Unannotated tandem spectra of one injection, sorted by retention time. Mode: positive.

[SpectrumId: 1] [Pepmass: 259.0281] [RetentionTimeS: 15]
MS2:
96.0797  3
124.9998  11
140.0697  100
141.0739  5
184.0739  10

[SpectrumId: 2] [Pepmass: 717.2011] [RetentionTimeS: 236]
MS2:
537.1365  3
555.1478  83
556.1486  32
557.1495  6
717.1981  100

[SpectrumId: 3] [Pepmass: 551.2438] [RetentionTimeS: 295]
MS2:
127.0408  14
145.0500  17
201.0096  12
219.0192  35
237.0291  56
253.1954  73
261.0291  26
271.2046  17
279.0388  100
317.1325  15
321.0475  12
325.1657  15
326.1402  97
359.1581  13
360.1494  16
368.1686  48
368.6680  21
388.1846  25
397.1886  75
397.6907  34
461.2161  12
551.2451  19

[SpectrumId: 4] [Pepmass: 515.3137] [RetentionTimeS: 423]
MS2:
86.0977  4
104.1081  42
146.9837  18
184.0752  6
216.9805  3
313.2724  23
314.2811  5
459.2497  100
460.2508  17
478.3296  7
485.7760  3

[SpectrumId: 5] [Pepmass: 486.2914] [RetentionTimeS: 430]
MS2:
98.9844  5
155.0122  11
173.0233  5
239.2368  4
247.0638  4
313.2743  100
314.2768  22
315.2852  4

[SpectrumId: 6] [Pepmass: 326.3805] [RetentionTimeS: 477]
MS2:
186.2218  19
326.3794  100

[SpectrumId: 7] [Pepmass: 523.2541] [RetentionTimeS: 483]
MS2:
104.1069  3
124.9989  2
184.0760  7
337.1980  3
523.2532  100

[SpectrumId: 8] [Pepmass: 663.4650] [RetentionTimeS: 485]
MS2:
184.0746  2
460.2890  2
622.0265  9
663.4637  100

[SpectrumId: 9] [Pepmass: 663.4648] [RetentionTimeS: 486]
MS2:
622.0294  24
623.0178  4
663.4633  100

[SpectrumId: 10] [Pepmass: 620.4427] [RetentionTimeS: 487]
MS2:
247.9324  3
287.9503  4
289.9409  5
291.9417  4
331.9515  6
333.9450  4
351.9605  10
373.9630  5
393.9705  21
413.9762  14
415.9748  14
455.9866  19
457.9879  9
475.9930  22
476.9963  4
477.9920  43
478.9952  5
540.0055  100
541.0123  12
558.0170  44
559.0276  4
620.4413  35

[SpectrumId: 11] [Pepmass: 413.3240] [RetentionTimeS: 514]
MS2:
217.1016  3
319.1970  4
337.2052  16
413.3258  100

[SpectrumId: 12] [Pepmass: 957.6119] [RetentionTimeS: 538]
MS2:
109.1028  4
135.1179  3
163.1504  4
243.2107  8
261.2212  30
262.2263  6
263.2377  9
279.2360  3
333.2423  4
335.2592  71
336.2634  16
337.2748  100
338.2782  24
339.2896  7
353.2728  6
597.4861  23
598.4908  10
615.4987  70
616.4976  29
617.5081  6

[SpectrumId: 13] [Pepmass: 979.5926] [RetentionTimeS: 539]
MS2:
261.2234  2
306.2810  1
335.2580  2
337.2745  6
339.2895  1
355.2794  2
575.4971  1
615.4987  1
616.5029  1
617.4662  1
617.5044  1
635.5283  2
683.3633  3
684.3522  1
699.3523  2
976.5687  1
979.5936  100

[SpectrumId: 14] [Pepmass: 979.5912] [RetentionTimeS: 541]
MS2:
306.2850  6
337.2795  4
575.5154  4
635.5211  5
979.5917  100

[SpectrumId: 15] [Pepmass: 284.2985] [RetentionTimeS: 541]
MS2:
88.0745  7
102.0919  6
143.0518  7
201.0569  21
284.2969  100

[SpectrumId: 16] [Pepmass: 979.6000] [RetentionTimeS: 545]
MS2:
261.2238  2
263.2386  1
299.2613  2
306.2835  2
308.3023  1
337.2771  2
575.5056  2
616.4962  2
617.5140  1
683.3532  2
699.3600  3
979.5947  100

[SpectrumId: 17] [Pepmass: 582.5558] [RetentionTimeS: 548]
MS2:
184.0720  5
184.1699  50
185.1714  9
364.3558  3
382.3702  8
564.5529  3
580.5409  5
582.5562  100

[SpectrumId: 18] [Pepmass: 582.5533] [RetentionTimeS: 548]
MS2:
184.0779  3
184.1706  52
185.1732  11
382.3730  5
565.5233  4
580.5444  5
582.5565  100

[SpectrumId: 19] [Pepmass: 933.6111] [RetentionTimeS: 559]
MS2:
239.2412  4
243.2141  5
261.2219  45
262.2263  7
279.2336  3
311.2598  4
313.2744  100
314.2771  21
317.2500  4
335.2592  94
336.2629  26
337.2745  12
338.2803  4
353.2715  5
573.4907  27
574.4933  11
591.4999  25
592.5020  10

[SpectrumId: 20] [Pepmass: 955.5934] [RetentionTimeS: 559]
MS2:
184.0723  4
277.2154  13
278.2180  7
337.2749  17
351.2550  20
352.2607  3
365.1078  3
613.4861  24
614.4836  15
615.4863  4
699.3516  5
955.5939  100

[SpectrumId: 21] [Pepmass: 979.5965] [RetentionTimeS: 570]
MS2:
261.2216  2
306.2804  4
308.3019  2
335.2589  2
339.2836  2
354.2701  1
575.5119  2
577.5172  2
616.4987  1
699.3547  4
979.5983  100

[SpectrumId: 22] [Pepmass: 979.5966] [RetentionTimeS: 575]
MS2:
261.2227  4
262.2244  1
306.2810  1
335.2561  1
353.2711  2
354.2736  1
575.5060  1
699.3535  3
700.3591  1
817.5504  1
979.5958  100

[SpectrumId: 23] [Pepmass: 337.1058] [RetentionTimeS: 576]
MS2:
256.2649  16
298.3118  100
299.3148  12
337.1050  6

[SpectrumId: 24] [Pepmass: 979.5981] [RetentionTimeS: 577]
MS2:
306.2777  9
307.2845  4
335.2585  5
575.4998  4
699.3583  6
817.5489  5
979.5949  100

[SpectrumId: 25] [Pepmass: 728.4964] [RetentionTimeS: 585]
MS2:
184.0721  5
337.1075  8
447.2896  5
505.3378  4
728.4943  100

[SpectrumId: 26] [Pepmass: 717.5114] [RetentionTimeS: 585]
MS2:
81.0729  5
95.0864  6
109.1013  5
117.0913  9
157.1237  5
175.1338  6
184.0737  4
239.2384  5
263.2470  7
282.2839  12
283.2861  5
304.2622  13
306.2799  5
313.2766  5
389.2515  9
448.3008  5
563.3787  10
575.5039  100
576.5050  35
577.5140  7
578.5242  5
621.4182  5

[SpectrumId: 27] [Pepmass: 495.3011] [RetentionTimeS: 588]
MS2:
494.5678  10
495.1971  2
495.3013  100
495.5729  3

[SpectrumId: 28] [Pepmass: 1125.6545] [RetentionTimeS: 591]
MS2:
145.0509  1
163.0599  2
261.2197  1
263.2396  1
335.2605  1
337.2765  6
338.2767  3
339.2838  2
440.1775  1
599.5059  1
600.5056  1
601.5099  1
617.5131  1
618.5193  2
619.5251  1
845.4122  2
846.4188  1
1125.6517  100

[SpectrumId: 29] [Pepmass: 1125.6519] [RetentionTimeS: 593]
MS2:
163.0605  4
337.2668  5
338.2817  5
599.5037  4
618.5204  3
963.6089  2
1125.6545  100

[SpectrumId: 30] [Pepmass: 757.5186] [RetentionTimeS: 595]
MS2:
117.0938  4
153.1305  2
184.0740  36
291.2257  3
306.2765  8
313.2774  6
335.2622  4
337.2750  4
433.2310  7
447.2959  5
505.3334  5
621.4240  5
679.4655  4
737.5055  3
757.5165  100

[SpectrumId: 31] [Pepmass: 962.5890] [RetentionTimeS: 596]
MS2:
335.2596  1
337.2730  2
681.3458  6
682.3464  2
683.3590  5
684.3634  2
962.5878  100

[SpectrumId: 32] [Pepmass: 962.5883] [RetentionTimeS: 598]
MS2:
149.1353  2
163.1484  1
187.1519  1
243.2130  3
245.2247  2
261.2225  19
262.2249  3
263.2389  5
279.2304  1
335.2617  3
337.2736  3
339.2929  1
353.2705  13
354.2750  3
408.2809  2
425.2855  2
617.5088  3
681.3558  6
682.3450  3
683.3602  6
799.5437  2
962.5883  100

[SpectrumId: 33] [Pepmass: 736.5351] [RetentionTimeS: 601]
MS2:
120.9672  2
184.0744  2
203.0534  2
304.2640  3
306.2808  4
308.2970  6
619.4663  2
718.4326  2
736.5344  100

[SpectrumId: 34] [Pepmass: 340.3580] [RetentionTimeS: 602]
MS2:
88.0758  15
184.0708  5
338.3430  14
340.3575  100

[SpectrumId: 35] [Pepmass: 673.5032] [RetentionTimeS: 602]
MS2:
184.0749  100
185.0749  3
337.2353  3
673.5016  59

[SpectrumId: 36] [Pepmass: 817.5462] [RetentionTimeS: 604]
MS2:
184.0319  2
184.0741  49
261.2210  2
337.2772  2
339.2869  2
521.3094  6
537.3004  9
538.3160  2
631.5674  2
814.6302  2
817.5443  100

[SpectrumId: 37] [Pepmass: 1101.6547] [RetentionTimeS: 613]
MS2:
145.0511  2
163.0620  2
313.2754  4
314.2799  3
337.2738  5
338.2773  2
339.2867  2
576.5098  2
845.4154  3
1101.6530  100

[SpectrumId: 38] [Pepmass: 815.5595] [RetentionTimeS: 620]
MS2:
117.0935  3
175.1374  2
184.0743  14
186.1244  2
233.1779  2
280.2677  2
337.1065  2
337.2900  2
389.2524  3
448.2963  2
505.3328  3
533.2701  3
534.2802  2
535.2806  2
563.3753  4
621.4208  3
632.5642  5
633.5721  4
679.4496  2
737.4954  3
813.5107  28
815.5591  100

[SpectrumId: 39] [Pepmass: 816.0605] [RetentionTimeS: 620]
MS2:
117.0923  4
157.1042  2
175.1328  2
184.0737  13
186.1240  4
215.1428  3
233.1760  2
280.2650  2
389.2496  5
447.2983  4
505.3345  4
533.2706  2
563.3805  5
621.4230  3
632.5654  3
650.5137  2
650.5650  2
680.4573  2
737.4970  4
813.5092  15
814.5435  16
816.0608  100

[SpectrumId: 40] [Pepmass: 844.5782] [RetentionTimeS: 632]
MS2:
117.0916  2
157.1245  2
175.1303  2
186.1245  3
250.0473  2
313.2030  2
331.2128  2
365.1031  1
389.2513  3
447.2963  5
505.3356  3
505.3874  3
563.3387  2
563.3812  3
599.5085  1
621.4167  6
622.4203  2
679.4662  2
737.4879  2
738.5210  2
795.5400  2
844.5823  100

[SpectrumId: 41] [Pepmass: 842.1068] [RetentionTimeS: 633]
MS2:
117.0937  46
157.1223  40
175.1332  64
177.0586  55
233.1666  41
313.1906  27
371.2464  29
389.2542  53
447.2958  100
448.2966  37
505.3364  80
563.3737  69
621.4203  55
679.4584  55
737.4943  62
795.5491  46

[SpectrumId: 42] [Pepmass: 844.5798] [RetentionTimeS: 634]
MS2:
117.0919  3
157.1077  2
175.1306  2
184.0715  2
186.1212  2
215.1453  1
291.2175  1
313.1968  1
389.2513  2
447.2949  4
448.2948  1
505.3370  4
563.3768  2
621.4225  2
622.4163  1
679.4543  3
680.4607  2
737.4957  1
738.5071  1
795.5435  2
796.5508  1
844.5796  100

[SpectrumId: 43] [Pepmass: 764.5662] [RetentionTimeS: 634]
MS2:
184.0729  7
190.9068  2
262.2545  11
313.2734  3
337.2753  2
570.5223  3
588.5364  2
591.4865  2
623.4976  5
762.5980  2
764.5643  100

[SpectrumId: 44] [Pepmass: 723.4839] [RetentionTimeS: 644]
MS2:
135.0471  4
163.0408  79
164.0431  5
245.2235  6
262.2543  100
263.2589  7
280.2630  13
284.2969  5
295.0574  7
528.5134  5
546.5252  17
547.5219  4
708.5838  10
709.5818  6

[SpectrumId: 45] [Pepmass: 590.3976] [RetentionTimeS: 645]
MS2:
261.2216  4
311.2607  3
313.2790  9
337.2757  4
365.1098  4
505.3368  6
563.3804  4
587.5499  3
590.3992  100

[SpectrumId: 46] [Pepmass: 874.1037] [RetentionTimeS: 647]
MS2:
117.0898  3
157.1041  3
186.1235  2
188.0924  3
220.0376  2
304.0857  3
389.2472  2
447.2978  2
505.3354  4
506.3434  2
563.3829  4
575.5030  32
576.5081  6
621.4175  4
622.4088  2
679.4523  3
737.5037  2
794.5435  2
795.5378  3
860.5676  2
872.5873  5
874.1014  100

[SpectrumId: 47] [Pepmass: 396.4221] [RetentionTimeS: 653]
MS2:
144.1408  11
396.4210  100

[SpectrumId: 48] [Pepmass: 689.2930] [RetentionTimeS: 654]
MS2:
177.0555  12
190.9008  11
243.1607  7
265.1404  7
365.1016  5
411.3439  5
412.3568  6
433.3340  5
521.3831  100
522.3423  7
522.3840  34
547.3987  6
547.4714  7

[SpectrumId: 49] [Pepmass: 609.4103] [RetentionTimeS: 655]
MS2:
308.2970  3
310.3159  3
313.2781  4
389.2558  3
447.2953  4
496.3363  3
505.3399  3
547.3886  3
548.3962  3
606.4340  3
609.4139  100

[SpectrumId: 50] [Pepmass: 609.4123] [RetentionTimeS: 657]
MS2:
331.2097  3
351.2261  3
371.2447  2
389.2462  2
409.2655  3
447.2914  4
505.3369  2
563.3790  3
607.4868  2
609.4114  100

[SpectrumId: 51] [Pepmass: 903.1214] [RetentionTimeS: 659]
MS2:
115.0763  1
117.0917  3
175.1327  2
186.1249  2
326.0622  3
389.2515  1
447.2933  4
505.3293  2
563.3757  2
564.3790  2
601.5200  6
602.5168  2
621.4238  3
679.4567  3
737.4670  1
737.5121  3
738.5082  2
795.5372  3
853.5833  1
900.5546  1
901.5914  2
903.1230  100

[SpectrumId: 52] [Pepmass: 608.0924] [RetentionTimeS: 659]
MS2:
117.0939  57
313.2785  32
371.2414  51
380.2453  78
389.2536  100
409.2642  37
438.7916  34
447.2957  46
503.3221  39
505.3408  58
563.3796  35
605.4174  44
605.4752  36
606.4239  34
606.4766  35

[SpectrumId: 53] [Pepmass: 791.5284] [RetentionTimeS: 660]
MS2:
184.0739  18
337.2771  9
339.2896  4
511.2924  6
535.2913  6
536.2943  5
601.5193  3
615.4875  4
789.5401  7
791.5262  100

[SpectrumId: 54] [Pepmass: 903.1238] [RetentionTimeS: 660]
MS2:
186.1258  3
215.1498  2
244.1653  1
326.0653  3
389.2502  3
390.2549  2
447.2915  2
505.3356  3
506.3402  1
563.3740  4
601.5212  7
602.5310  3
621.4209  2
679.4635  3
737.5095  3
738.5008  1
795.5427  1
796.5489  2
853.5703  1
900.5531  1
901.6023  3
903.1230  100

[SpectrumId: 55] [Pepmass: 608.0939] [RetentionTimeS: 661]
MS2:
175.1301  38
308.2909  33
371.2419  30
380.2456  50
389.2502  45
438.2916  37
447.2946  48
448.3036  32
467.3080  26
496.3271  28
505.3092  33
563.3797  57
605.4752  100
605.5331  29
606.4117  27
606.4828  86

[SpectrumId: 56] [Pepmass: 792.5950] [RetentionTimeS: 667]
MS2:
184.0750  2
262.2557  1
791.0529  1
792.5972  100

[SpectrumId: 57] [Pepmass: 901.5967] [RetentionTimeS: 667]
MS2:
87.0469  2
117.0909  5
157.1224  3
200.1273  3
229.1442  3
287.1890  2
326.0598  4
417.2422  3
475.2847  5
533.3291  7
591.3357  3
591.3676  3
601.5111  4
649.4128  4
707.4491  4
881.5820  4
899.1223  4
899.6244  3
901.5931  100

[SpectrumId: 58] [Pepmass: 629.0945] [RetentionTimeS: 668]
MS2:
117.0912  3
331.2146  2
389.2509  4
390.2534  2
447.2941  4
467.3041  4
563.3710  3
591.4809  2
621.4219  3
629.0925  100

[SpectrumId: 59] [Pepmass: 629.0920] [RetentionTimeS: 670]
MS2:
175.1363  2
313.2012  2
313.2810  1
371.2430  2
380.2487  3
389.2513  3
409.2618  2
409.7705  2
429.2872  1
438.2926  2
438.8003  1
447.2936  3
467.3077  3
496.3305  2
496.8322  1
505.3371  2
545.3613  2
563.3794  4
621.4169  3
622.4311  1
627.5389  1
629.0931  100

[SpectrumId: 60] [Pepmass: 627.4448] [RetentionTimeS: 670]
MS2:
117.0908  37
157.1036  71
313.2741  49
331.2124  34
351.2261  52
375.2521  50
380.2455  45
389.2525  48
409.2715  92
438.2893  51
438.7872  52
447.2964  85
467.3041  47
496.3276  53
505.3362  67
545.3640  42
563.3771  76
621.4190  88
624.0343  100

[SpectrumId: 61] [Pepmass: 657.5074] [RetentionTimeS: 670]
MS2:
53.4977  3
321.2428  3
377.2650  3
657.5040  100

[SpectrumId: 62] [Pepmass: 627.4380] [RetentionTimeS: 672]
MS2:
157.1070  22
175.1321  32
313.1945  28
371.2422  31
380.2495  46
389.2532  68
409.2655  65
429.2798  25
438.2845  54
438.7911  22
447.2942  67
448.2968  25
467.3112  37
496.3333  36
505.3309  37
506.3445  24
525.3494  27
563.3746  54
585.5413  21
621.4207  48
624.0305  100
624.3870  27

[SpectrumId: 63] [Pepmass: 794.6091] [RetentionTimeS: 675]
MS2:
484.3365  1
794.6102  100

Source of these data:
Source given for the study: food metagenome
MS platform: maXis
Material: food
Method: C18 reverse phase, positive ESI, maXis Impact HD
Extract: ethanol-water
Data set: GFOP - Food - Plate1-26;28
Tags: Food, Global FoodOmics, GFOP, Beverage
Accession: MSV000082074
